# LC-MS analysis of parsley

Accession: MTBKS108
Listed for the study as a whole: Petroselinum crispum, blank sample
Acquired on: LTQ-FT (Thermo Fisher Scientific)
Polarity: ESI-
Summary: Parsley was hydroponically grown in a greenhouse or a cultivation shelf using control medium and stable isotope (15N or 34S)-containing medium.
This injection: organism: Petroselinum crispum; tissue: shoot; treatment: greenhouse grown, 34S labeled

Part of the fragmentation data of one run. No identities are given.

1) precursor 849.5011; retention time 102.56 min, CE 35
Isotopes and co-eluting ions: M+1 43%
# mass	height
832.4918	236
831.3019	145
804.4690	461
803.5794	273
791.0373	103
786.2829	120
785.1920	124
764.2532	72
704.6069	999
703.5877	918
702.7762	364
701.6994	111
686.7003	110
308.3727	83
290.2485	149
289.2628	207
278.3325	175
277.1932	147

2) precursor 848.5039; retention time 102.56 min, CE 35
# mass	height
702.4864	999
701.5054	658
684.5722	85
683.5482	53

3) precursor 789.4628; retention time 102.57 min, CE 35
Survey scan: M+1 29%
# mass	height
771.7310	96
540.2975	61
539.2612	999
537.4448	63
533.3960	287
532.7471	62
226.9688	73

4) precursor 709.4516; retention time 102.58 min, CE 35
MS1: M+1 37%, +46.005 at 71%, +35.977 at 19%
# mass	height
691.5663	151
690.5979	188
665.3425	58
650.7888	50
648.6658	40
647.1988	58
515.2446	70
447.1836	372
445.5004	85
437.2375	53
429.2563	386
387.1329	45
279.3080	999
277.2524	56
253.2038	47
211.1176	581

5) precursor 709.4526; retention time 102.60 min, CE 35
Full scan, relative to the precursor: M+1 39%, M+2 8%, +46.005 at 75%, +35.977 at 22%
# mass	height
691.5390	175
690.6125	265
665.0969	110
655.3516	45
649.6816	74
648.7303	56
605.3941	47
515.0956	100
447.2474	379
445.5065	150
429.2697	380
279.2831	999
253.1559	53
211.1275	581

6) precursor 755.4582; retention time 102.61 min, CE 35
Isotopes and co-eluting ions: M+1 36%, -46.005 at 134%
# mass	height
737.6765	358
736.5615	312
715.2839	65
711.6803	135
709.1756	291
701.5484	999
699.2065	63
695.6218	85
694.5503	78
679.3602	106
665.1542	74
608.4700	67
595.7770	68
538.4781	75
501.4515	83
454.4575	86
451.5504	82
311.1832	64

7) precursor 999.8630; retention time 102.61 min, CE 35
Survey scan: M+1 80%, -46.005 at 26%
# mass	height
984.5018	670
983.6711	286
982.0404	233
972.0300	267
958.1501	999
953.9346	196
943.9985	353
939.3043	209
935.1565	286
904.1100	316
881.5482	130
855.7114	144
775.6898	130
668.2979	247
596.1404	262
474.9232	166
463.4952	238
411.4393	394

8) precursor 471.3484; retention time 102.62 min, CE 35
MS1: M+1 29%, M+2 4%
# mass	height
453.3900	999
435.4083	41
427.1759	82
425.4672	438
409.4649	45
407.3639	167
391.4480	46

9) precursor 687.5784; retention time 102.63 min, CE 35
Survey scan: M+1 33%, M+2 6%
# mass	height
672.7599	42
670.5806	68
643.9744	49
642.6522	999
641.5965	148

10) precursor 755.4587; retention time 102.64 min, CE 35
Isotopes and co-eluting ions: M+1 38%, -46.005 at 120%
# mass	height
737.7276	69
736.8792	59
718.5518	107
713.8610	51
711.5958	67
710.8023	65
709.1996	131
701.5872	999
697.7824	42
695.3486	60
665.6606	40
599.4207	47
413.4565	50
405.2028	66

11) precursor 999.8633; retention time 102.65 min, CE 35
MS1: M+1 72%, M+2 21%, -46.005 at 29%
# mass	height
984.6130	999
983.4703	483
965.5581	55
957.6095	73
945.6593	53
941.8718	308
912.1122	69
865.6738	51
855.6349	169
759.9324	57
748.1204	66
741.2170	80
688.1505	100
670.3098	77
645.6084	209
555.5073	61
532.2488	140
503.0085	107

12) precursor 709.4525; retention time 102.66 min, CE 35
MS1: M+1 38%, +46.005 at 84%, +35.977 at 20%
# mass	height
692.5737	56
691.5676	168
649.6447	50
515.1798	149
448.3044	101
447.2454	399
445.4306	144
430.2754	44
429.2081	437
280.3062	176
279.2378	999
253.1107	48
212.2114	71
211.1116	650

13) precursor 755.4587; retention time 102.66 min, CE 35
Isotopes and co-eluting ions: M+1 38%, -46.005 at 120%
# mass	height
738.5046	457
737.5154	367
711.6698	276
710.3346	541
702.9787	657
702.2038	836
701.4460	999
700.6218	263
691.0337	246
689.6434	207
681.1132	230
678.5380	236
657.0439	241
626.6697	431
577.4655	403
565.4921	268
412.3076	354
355.3112	226

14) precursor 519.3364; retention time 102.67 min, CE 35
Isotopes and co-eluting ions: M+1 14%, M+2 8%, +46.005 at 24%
# mass	height
504.4075	138
503.4527	437
502.4133	327
501.3977	999
476.3519	117
475.3981	357
265.0527	158

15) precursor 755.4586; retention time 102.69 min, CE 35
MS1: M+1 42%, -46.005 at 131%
# mass	height
738.3192	356
737.3087	117
736.3874	192
721.0770	70
719.4813	65
710.3818	495
708.1996	66
702.5161	999
697.3683	234
695.7690	280
694.9695	67
684.0247	63
668.8088	172
614.8914	67
598.8378	70
429.3601	63
412.4214	96
352.7228	65

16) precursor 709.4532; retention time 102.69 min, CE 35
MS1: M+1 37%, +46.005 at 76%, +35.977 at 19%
# mass	height
692.5234	57
691.5191	127
649.7007	58
515.1126	150
448.2141	96
447.2542	380
446.4740	58
445.4107	105
430.2861	77
429.1954	264
279.2875	999
253.0442	68
212.2314	74
211.2189	552

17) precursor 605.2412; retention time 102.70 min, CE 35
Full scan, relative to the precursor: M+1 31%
# mass	height
573.1573	245
563.2902	75
529.3422	999
269.1531	74

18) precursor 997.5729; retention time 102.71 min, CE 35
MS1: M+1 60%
# mass	height
983.8586	161
980.6558	999
979.7048	424
978.7747	479
976.8579	76
953.9626	164
937.5637	94
909.6138	94
865.0938	142
855.9829	766
832.7697	69
793.7577	207
774.6682	161
752.3075	75
750.4940	100
737.7582	167
659.3386	408
616.5762	172

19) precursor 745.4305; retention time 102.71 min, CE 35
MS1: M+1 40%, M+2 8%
# mass	height
727.6362	69
709.2448	220
681.0710	999
414.3141	235
413.2604	162
412.2247	108

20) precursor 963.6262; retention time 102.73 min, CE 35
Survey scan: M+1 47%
# mass	height
945.6609	51
944.7674	237
943.1175	999
919.5801	118
693.7312	114
680.9568	100
578.6364	57
535.4697	54
342.8039	53

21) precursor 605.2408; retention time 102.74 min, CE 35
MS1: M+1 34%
# mass	height
573.0894	263
563.1600	55
545.3172	41
529.2814	999
269.1023	75

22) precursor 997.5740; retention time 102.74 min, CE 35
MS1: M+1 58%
# mass	height
980.7653	651
980.1350	645
979.1331	999
954.1073	216
953.0092	348
939.4348	190
771.7158	149
581.3203	115
572.4854	104
560.9752	223

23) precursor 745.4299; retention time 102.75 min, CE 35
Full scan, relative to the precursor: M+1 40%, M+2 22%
# mass	height
727.5073	48
726.5405	51
709.3099	223
701.9260	51
680.9815	999
415.2952	65
414.3503	193
413.3164	189
412.3006	121
279.2609	103

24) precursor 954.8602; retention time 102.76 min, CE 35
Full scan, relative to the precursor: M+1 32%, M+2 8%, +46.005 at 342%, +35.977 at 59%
# mass	height
938.7390	999
700.7113	655
699.5303	195

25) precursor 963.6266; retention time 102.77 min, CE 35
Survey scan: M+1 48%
# mass	height
946.9017	751
945.4841	999
942.8091	570
922.8953	259
918.9881	291
904.4201	635
903.0892	650
901.5202	332
880.1979	232
873.6455	453
868.8121	362
861.0290	551
849.9808	442
831.0151	225
742.9085	256
709.9096	248
690.5569	445
443.0376	323

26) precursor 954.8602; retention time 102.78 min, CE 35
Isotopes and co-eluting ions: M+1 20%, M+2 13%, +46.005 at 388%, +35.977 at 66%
# mass	height
938.9184	999
700.6672	515
699.7045	256

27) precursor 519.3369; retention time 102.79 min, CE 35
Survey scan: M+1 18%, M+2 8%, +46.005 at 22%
# mass	height
504.3940	144
503.4193	406
502.4272	354
501.3843	999
476.3561	118
475.3936	349
265.1163	164

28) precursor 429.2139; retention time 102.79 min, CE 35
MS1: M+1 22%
# mass	height
414.3708	260
411.2642	999
396.2853	70
393.3116	184
385.3833	56
367.3474	212
175.8895	87
160.9525	72
159.9715	40
158.9789	107
143.9228	116

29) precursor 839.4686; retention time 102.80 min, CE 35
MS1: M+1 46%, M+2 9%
# mass	height
824.6242	104
823.4973	362
822.3066	189
821.4591	999
820.5954	162
795.3174	98
793.5619	511
779.0995	169
775.0601	113
715.0543	102
687.3049	171
595.6403	108
585.3666	455
525.5056	160
466.6989	124
444.4775	114
289.2415	177
277.2164	166

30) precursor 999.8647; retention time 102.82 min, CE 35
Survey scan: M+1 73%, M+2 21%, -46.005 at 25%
# mass	height
983.9102	138
983.3035	409
982.3163	999
981.0652	225
940.2509	40
901.0706	130
887.8661	58
751.6892	54
749.0994	141
698.5332	58
610.0911	68
607.4711	80

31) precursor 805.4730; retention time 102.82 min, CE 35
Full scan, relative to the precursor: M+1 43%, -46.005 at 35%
# mass	height
787.5704	239
786.5319	151
777.5436	56
760.9583	195
759.4731	999
758.7076	384
747.4820	96
745.2651	45
744.4228	82
743.1423	73
385.7951	43

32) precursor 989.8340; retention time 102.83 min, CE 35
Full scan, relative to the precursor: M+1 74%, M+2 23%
# mass	height
971.4513	929
945.6442	500
906.0237	560
892.8037	360
833.4589	422
815.8629	256
749.6506	486
744.1888	311
677.0610	486
661.2644	708
597.1761	625
569.3815	465
529.6196	193
507.1864	558
441.4843	432
397.2591	999
393.3647	402

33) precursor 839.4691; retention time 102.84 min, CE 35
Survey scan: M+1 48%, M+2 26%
# mass	height
824.3035	123
823.3805	714
821.5865	999
820.8266	515
809.9120	127
802.9736	221
795.1320	303
793.3633	229
779.7015	332
778.8121	188
774.8240	93
762.6386	110
754.8441	256
687.0458	93
668.6987	124
667.1688	131
585.2594	430
455.1413	89

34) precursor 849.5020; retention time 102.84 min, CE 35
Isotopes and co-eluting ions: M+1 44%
# mass	height
833.6954	999
830.8141	122
813.5501	150
807.6717	124
806.9957	152
805.3912	441
804.2956	101
791.6922	245
775.7623	109
748.4419	132
705.6121	200
704.5192	168
692.8937	110
665.4523	223
514.7579	108
328.9328	113
290.9423	101
278.2134	120

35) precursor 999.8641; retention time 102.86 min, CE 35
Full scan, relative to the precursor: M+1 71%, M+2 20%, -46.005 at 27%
# mass	height
983.6287	360
982.7266	999
981.2632	336
954.0479	242
937.7494	190
911.4578	122
901.1556	90
771.2677	67
729.7460	43
714.6643	59
670.4493	68

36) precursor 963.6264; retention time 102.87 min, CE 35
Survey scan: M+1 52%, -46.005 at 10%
# mass	height
949.7136	999
945.9355	429
943.9769	665
884.8343	153
860.7465	236
857.0771	486
849.8207	151
832.2440	151
807.9009	988
770.2262	266
745.5154	194
741.7914	275
719.0552	179
711.8182	403
710.5822	165
683.4949	135
651.8450	297
611.5611	462

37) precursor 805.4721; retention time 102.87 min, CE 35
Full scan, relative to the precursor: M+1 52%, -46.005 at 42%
# mass	height
788.0214	126
786.6266	127
761.6852	92
760.7112	47
759.2251	999
743.8171	43

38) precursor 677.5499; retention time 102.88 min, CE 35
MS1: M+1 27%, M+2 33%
# mass	height
660.7021	118
659.7953	999
659.1594	400
641.5634	92
640.3525	74
633.5713	715
632.6717	103
631.6827	219
621.5809	75
620.5550	76
619.4933	243
617.3893	264
615.5600	647
612.9593	141
603.5257	104
597.4232	87
593.1917	90
591.6658	76

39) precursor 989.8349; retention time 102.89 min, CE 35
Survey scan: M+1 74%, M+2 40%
# mass	height
972.1427	966
971.5354	570
953.9618	625
945.4312	851
943.5554	419
929.9277	999
927.9629	654
887.4958	862
885.8989	803
883.9243	433
875.9156	719
787.9420	331
695.2437	361
657.1694	302

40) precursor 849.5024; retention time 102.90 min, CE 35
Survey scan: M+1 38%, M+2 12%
# mass	height
831.7963	133
830.9285	234
804.7438	49
803.5850	115
802.8651	46
789.6647	108
785.4202	154
774.8810	48
769.6557	44
758.5305	40
703.4957	999
702.4745	791
701.4554	184
685.8415	59
684.8292	71
289.0080	59
277.2922	63

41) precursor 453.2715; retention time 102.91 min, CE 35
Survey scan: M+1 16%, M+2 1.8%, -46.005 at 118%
# mass	height
435.3849	510
409.4907	125
407.3813	999
395.2160	41

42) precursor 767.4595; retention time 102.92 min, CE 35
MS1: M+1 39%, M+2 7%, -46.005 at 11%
# mass	height
748.7348	56
721.2838	999

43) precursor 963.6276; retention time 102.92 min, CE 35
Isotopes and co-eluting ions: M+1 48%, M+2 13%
# mass	height
950.1309	470
947.7059	585
945.7779	452
922.7691	390
920.6435	556
916.3554	999
904.8803	324
904.0146	873
901.7153	282
873.9191	388
793.6191	366
741.3834	823
711.7153	927
703.0577	586
699.4844	790
660.9062	326
525.5998	471
468.1171	274

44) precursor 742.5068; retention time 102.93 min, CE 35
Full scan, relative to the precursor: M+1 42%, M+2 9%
# mass	height
724.5009	127
505.3091	49
412.2704	999

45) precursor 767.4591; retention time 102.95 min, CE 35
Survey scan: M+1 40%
# mass	height
721.2818	999

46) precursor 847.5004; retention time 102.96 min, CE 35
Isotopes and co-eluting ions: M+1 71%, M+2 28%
# mass	height
829.4378	52
701.4477	999
683.4976	70

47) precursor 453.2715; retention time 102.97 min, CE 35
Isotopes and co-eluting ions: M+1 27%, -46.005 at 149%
# mass	height
435.3957	242
434.1954	42
409.3661	64
407.3478	999
391.4320	150

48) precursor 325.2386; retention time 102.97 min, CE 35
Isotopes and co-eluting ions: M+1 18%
# mass	height
307.2827	200
281.3464	216
263.2385	62
253.2950	999
198.1567	44
196.9823	46
183.9609	99
183.0508	528

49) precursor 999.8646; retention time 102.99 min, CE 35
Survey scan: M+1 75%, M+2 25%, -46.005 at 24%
# mass	height
982.6987	383
981.5608	999
951.7235	70
942.0072	57
913.0963	100
897.6823	149
869.8149	86
852.1208	79
798.3119	142
747.5615	60
375.1550	157

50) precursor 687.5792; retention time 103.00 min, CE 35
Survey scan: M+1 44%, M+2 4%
# mass	height
641.5943	999

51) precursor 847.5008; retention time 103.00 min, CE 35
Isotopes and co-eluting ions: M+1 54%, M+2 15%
# mass	height
701.4683	999
683.5737	93

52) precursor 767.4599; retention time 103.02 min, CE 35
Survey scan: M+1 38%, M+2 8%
# mass	height
749.5754	58
722.2295	999
721.3537	61

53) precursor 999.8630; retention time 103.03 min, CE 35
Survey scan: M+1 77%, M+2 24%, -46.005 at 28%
# mass	height
984.5371	51
982.4470	999
981.3416	635
979.9623	78
940.1962	98
938.0720	101
864.5247	114
843.4977	208
797.3451	87
762.3953	90
754.7191	73
745.6445	261
701.4331	166
672.2273	167
670.4926	283
647.8568	90
603.4702	89
401.3549	73

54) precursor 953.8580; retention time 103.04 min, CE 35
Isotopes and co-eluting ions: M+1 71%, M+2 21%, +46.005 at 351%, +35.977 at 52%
# mass	height
937.8088	944
699.6389	999

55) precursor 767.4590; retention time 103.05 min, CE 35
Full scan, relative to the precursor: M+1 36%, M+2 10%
# mass	height
750.6454	64
749.5446	66
722.1840	999

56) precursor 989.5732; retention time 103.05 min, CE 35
# mass	height
971.0186	999
969.2151	193
953.6050	252
945.0454	160
931.0691	567
925.0890	160
923.1429	196
917.8540	647
890.7393	248
842.6475	189
765.6538	198
745.9677	200
724.8636	281
621.7094	189
605.0875	299
555.1910	249
444.4493	211
439.4354	275

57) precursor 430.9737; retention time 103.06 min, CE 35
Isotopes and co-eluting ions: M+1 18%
# mass	height
415.2102	170
413.3213	270
412.2590	999
410.3627	76
397.1999	84
394.3816	55
281.1116	241
268.8893	57
231.1403	51
177.9412	56
176.9514	62
175.9754	78
168.9181	244
160.9539	86
159.8675	88
158.9187	68
144.9684	88
143.9075	54

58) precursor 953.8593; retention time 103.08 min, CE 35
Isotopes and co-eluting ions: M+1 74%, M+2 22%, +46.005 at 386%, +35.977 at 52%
# mass	height
937.8818	999
699.5939	941

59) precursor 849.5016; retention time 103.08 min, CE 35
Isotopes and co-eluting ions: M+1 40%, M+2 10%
# mass	height
833.6000	76
831.8182	157
830.9490	211
805.6070	41
804.8081	60
803.1932	999
789.7399	52
763.4473	44
705.4178	74
703.5100	327
702.6239	315
701.4615	91
685.6716	48
445.1997	90
307.2853	41
277.2355	67

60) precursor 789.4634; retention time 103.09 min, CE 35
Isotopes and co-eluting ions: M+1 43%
# mass	height
771.7207	85
744.6245	40
727.5269	44
540.4310	82
539.3092	999
538.5497	100
537.4556	77
533.2629	270
226.9989	67

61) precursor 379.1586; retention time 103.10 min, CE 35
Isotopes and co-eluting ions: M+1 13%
# mass	height
361.1894	999
343.1994	660
341.1699	49
335.2061	244
317.3080	146

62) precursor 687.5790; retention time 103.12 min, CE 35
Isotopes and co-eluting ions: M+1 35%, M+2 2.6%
# mass	height
643.6903	72
642.6776	999
641.9587	411

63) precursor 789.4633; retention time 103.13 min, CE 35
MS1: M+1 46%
# mass	height
771.4205	70
745.4869	84
540.3077	88
539.3212	999
538.2514	84
537.3575	72
533.3384	313
532.4373	82
227.0009	66

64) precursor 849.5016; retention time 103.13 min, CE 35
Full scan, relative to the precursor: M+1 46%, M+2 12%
# mass	height
834.6463	65
832.6420	74
831.6857	205
804.3829	999
803.6204	75
706.4920	87
704.5936	47

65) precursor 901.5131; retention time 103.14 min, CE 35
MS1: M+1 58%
# mass	height
755.5047	999
737.4617	120

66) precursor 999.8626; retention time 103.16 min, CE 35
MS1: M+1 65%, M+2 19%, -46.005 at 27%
# mass	height
984.9912	142
984.2002	999
969.4332	154
963.0635	173
944.0875	412
921.9927	569
914.1384	220
896.1375	157
894.6454	130
881.6765	312
842.5768	107
785.7805	681
771.4498	107
749.5350	118
748.3523	248
699.2815	107
653.4603	135
582.2211	154

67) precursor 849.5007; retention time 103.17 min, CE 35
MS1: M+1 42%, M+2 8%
# mass	height
832.7289	116
831.5063	60
804.3144	999
803.2265	77
705.6942	50
704.5251	62
544.4403	50

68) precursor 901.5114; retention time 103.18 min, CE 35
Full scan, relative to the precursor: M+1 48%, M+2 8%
# mass	height
755.4781	999
737.5482	106

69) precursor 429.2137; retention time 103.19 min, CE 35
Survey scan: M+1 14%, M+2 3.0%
# mass	height
414.3221	210
411.2702	999
396.3065	91
393.2087	191
177.0114	43
175.8692	77
160.9456	61
158.8790	107
143.8683	105

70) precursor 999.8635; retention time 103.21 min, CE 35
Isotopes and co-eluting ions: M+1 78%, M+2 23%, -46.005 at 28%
# mass	height
984.4872	592
983.3945	999
965.9111	199
965.0881	60
958.0488	353
955.8715	122
942.1935	360
939.6420	66
921.8615	96
913.6506	149
894.8799	122
855.7806	221
801.7341	264
725.1706	90
721.1190	60
671.3929	73
641.7305	192
355.3233	74

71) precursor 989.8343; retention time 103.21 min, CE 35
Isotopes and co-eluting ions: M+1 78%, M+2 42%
# mass	height
972.3722	139
970.8118	480
955.2808	366
945.9524	999
944.8309	469
934.4482	366
906.4305	267
888.9348	886
868.7919	252
811.6224	693
801.7468	380
768.8214	276
666.5344	785
664.8749	139
342.3882	321

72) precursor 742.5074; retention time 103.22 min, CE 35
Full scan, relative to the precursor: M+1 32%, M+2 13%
# mass	height
724.5671	87
412.3117	999

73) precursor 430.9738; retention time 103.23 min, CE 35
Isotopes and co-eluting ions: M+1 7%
# mass	height
416.2150	52
415.2868	149
413.3756	345
412.2898	999
397.1983	68
394.2939	174
281.0259	165
269.0735	42
177.9139	56
175.8881	45
169.0374	150
161.9680	93
160.9027	50
159.9847	55
158.9575	87
144.9235	54
143.9221	46

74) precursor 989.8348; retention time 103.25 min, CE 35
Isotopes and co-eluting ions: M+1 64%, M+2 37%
# mass	height
987.5582	463
947.0725	999
944.8677	485
925.0367	325
917.0901	696
872.6117	581
723.6252	659
536.2225	620
446.1340	324
